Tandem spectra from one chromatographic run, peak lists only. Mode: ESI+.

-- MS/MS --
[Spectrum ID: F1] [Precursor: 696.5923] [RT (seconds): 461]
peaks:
- 106.042  7
- 116.081  8
- 121.106  7
- 125.101  6
- 133.084  6
- 142.937  6
- 154.104  6
- 161.092  6
- 171.106  6
- 177.129  7
- 211.168  7
- 227.133  6
- 245.223  7
- 255.234  6
- 261.109  6
- 309.279  100
- 310.281  40
- 335.301  6
- 337.098  6
- 338.112  6
- 353.309  10
- 369.286  9
- 379.244  7
- 381.276  6
- 411.277  6
- 441.227  6
- 453.346  6
- 457.364  6
- 649.228  6
- 679.503  23
- 679.581  6
- 680.499  8
- 693.356  6
- 693.457  8
- 694.491  6
- 694.662  6

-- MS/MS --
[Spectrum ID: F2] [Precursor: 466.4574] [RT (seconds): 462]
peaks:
- 107.087  5
- 119.088  6
- 132.990  5
- 133.085  19
- 134.088  5
- 141.113  5
- 155.177  5
- 157.087  5
- 171.132  5
- 177.112  15
- 211.240  4
- 213.114  7
- 221.137  5
- 231.173  6
- 239.151  34
- 239.183  5
- 240.153  5
- 243.988  5
- 255.267  4
- 276.028  5
- 280.060  5
- 291.260  6
- 299.288  15
- 300.287  5
- 315.282  6
- 343.330  16
- 344.340  5
- 348.273  5
- 372.295  7
- 388.253  5
- 405.357  8
- 415.765  5
- 449.383  100
- 450.385  30
- 451.390  9
- 464.335  5

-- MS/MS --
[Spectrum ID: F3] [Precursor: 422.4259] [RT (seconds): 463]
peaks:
- 104.136  7
- 104.972  6
- 109.103  7
- 115.117  6
- 123.119  6
- 133.086  14
- 141.159  7
- 143.070  7
- 147.123  7
- 151.103  7
- 153.091  6
- 161.092  6
- 165.053  6
- 173.138  6
- 177.113  12
- 182.024  6
- 193.161  6
- 194.953  6
- 195.121  43
- 196.127  6
- 201.156  6
- 211.234  6
- 211.839  6
- 249.153  7
- 273.254  6
- 275.275  7
- 299.297  9
- 331.218  6
- 333.209  6
- 339.285  7
- 340.288  8
- 340.319  6
- 405.360  100
- 406.359  27
- 407.367  6
- 411.769  6

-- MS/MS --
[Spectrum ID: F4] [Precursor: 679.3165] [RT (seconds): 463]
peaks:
- 95.049  6
- 105.066  5
- 123.117  6
- 124.080  5
- 125.979  5
- 132.083  6
- 136.083  5
- 172.989  5
- 191.069  5
- 194.124  5
- 242.206  5
- 261.106  6
- 265.957  6
- 275.196  6
- 315.197  6
- 337.106  71
- 338.110  18
- 339.109  8
- 365.135  100
- 366.140  14
- 367.140  9
- 399.281  5
- 400.060  5
- 423.005  6
- 436.342  5
- 467.373  5
- 517.353  5
- 645.464  5
- 646.470  7
- 647.428  5
- 661.449  6
- 666.439  5
- 669.368  5
- 676.405  5
- 677.200  5
- 677.469  13

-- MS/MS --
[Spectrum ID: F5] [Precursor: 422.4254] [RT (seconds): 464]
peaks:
- 95.084  4
- 107.070  5
- 112.090  4
- 117.090  4
- 133.086  17
- 134.086  4
- 141.163  5
- 145.097  4
- 151.101  5
- 177.110  11
- 182.126  4
- 187.137  5
- 195.123  40
- 196.128  7
- 201.013  4
- 202.167  4
- 203.178  4
- 205.076  4
- 213.169  4
- 221.150  4
- 255.264  4
- 261.106  4
- 286.246  5
- 297.198  4
- 299.292  6
- 300.294  4
- 317.304  5
- 331.214  4
- 337.098  4
- 339.301  4
- 343.313  4
- 354.187  4
- 403.319  4
- 405.357  100
- 406.363  25
- 407.366  8

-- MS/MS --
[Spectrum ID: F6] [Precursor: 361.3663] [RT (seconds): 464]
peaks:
- 104.976  3
- 105.033  25
- 106.035  3
- 108.847  3
- 113.137  4
- 121.097  4
- 123.079  3
- 133.085  3
- 134.089  3
- 137.126  4
- 151.096  11
- 155.174  3
- 163.075  100
- 164.079  10
- 203.079  3
- 207.102  4
- 247.235  3
- 263.124  3
- 321.195  3
- 327.228  3
- 333.128  3
- 339.218  3

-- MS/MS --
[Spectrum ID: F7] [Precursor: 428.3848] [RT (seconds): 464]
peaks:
- 95.088  89
- 119.095  78
- 125.092  89
- 131.087  89
- 136.117  81
- 139.000  70
- 145.107  89
- 159.122  74
- 163.151  70
- 174.126  70
- 179.106  70
- 225.166  96
- 229.152  81
- 247.060  74
- 268.163  70
- 270.104  70
- 271.207  70
- 272.203  78
- 280.086  70
- 314.266  78
- 338.275  93
- 347.253  81
- 350.726  93
- 365.338  85
- 373.221  78
- 373.363  85
- 383.373  63
- 393.347  100
- 394.350  78
- 395.322  81
- 397.317  70
- 408.343  81
- 411.366  56
- 425.338  63
- 426.464  67

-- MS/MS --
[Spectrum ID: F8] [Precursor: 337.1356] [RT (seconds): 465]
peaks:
- 107.071  100
- 109.096  49
- 111.116  44
- 115.053  47
- 141.976  44
- 154.165  44
- 173.020  47
- 181.051  58
- 192.060  47
- 195.072  49
- 195.103  51
- 217.051  49
- 224.126  60
- 257.006  58
- 262.254  44
- 301.905  72
- 317.293  37
- 319.295  58
- 321.213  37
- 332.261  56
- 335.179  79
- 335.306  51

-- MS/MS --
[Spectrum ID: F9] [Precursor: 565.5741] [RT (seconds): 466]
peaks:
- 97.100  6
- 109.101  4
- 111.117  5
- 123.116  8
- 135.117  6
- 143.109  4
- 157.122  5
- 163.147  4
- 167.144  6
- 181.161  5
- 185.190  5
- 186.173  4
- 191.180  5
- 199.169  7
- 207.135  4
- 209.192  6
- 213.187  7
- 227.198  4
- 247.244  16
- 248.247  12
- 265.252  100
- 266.255  11
- 283.263  42
- 284.265  6
- 309.277  11
- 310.281  5
- 355.196  4
- 523.425  8
- 529.500  9
- 530.495  6
- 547.419  6
- 547.507  16
- 548.423  4
- 548.511  8
- 563.382  6
- 563.454  6

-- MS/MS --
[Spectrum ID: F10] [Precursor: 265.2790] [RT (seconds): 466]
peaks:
- 93.068  13
- 95.084  15
- 98.111  15
- 107.083  19
- 109.102  24
- 111.082  17
- 115.108  13
- 121.104  13
- 127.109  13
- 135.116  29
- 136.123  17
- 149.129  30
- 153.125  21
- 155.145  15
- 163.148  19
- 165.162  17
- 173.054  15
- 177.163  10
- 208.156  18
- 245.226  15
- 247.243  100
- 248.247  29
- 263.131  23

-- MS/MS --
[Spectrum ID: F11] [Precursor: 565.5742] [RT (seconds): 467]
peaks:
- 95.088  4
- 109.101  8
- 121.099  8
- 122.106  5
- 125.090  5
- 127.149  5
- 135.119  9
- 137.131  4
- 139.115  5
- 143.108  7
- 151.149  4
- 153.129  6
- 171.134  7
- 177.111  5
- 177.163  10
- 195.173  5
- 199.169  6
- 199.200  7
- 213.180  8
- 220.199  5
- 227.198  14
- 247.242  20
- 248.246  8
- 265.252  100
- 266.255  13
- 283.264  43
- 284.270  15
- 309.283  9
- 427.331  5
- 529.270  7
- 529.501  11
- 530.501  5
- 531.354  5
- 547.509  5
- 548.503  7
- 562.461  6

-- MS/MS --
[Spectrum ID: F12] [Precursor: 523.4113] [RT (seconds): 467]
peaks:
- 96.089  8
- 109.102  6
- 122.108  8
- 123.081  6
- 123.116  6
- 128.063  6
- 133.099  7
- 135.082  8
- 153.128  7
- 163.151  10
- 177.169  8
- 203.186  6
- 215.180  6
- 229.200  10
- 247.217  7
- 257.054  8
- 285.272  7
- 309.275  11
- 310.275  8
- 311.179  7
- 312.174  6
- 317.298  7
- 413.328  7
- 431.327  7
- 433.307  6
- 443.297  7
- 453.342  7
- 479.394  11
- 489.362  14
- 497.056  7
- 503.403  7
- 516.061  7
- 520.361  7
- 520.463  10
- 521.209  6
- 521.344  100

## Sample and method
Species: Homo sapiens
Mass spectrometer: maXis
Material: skin swab
Data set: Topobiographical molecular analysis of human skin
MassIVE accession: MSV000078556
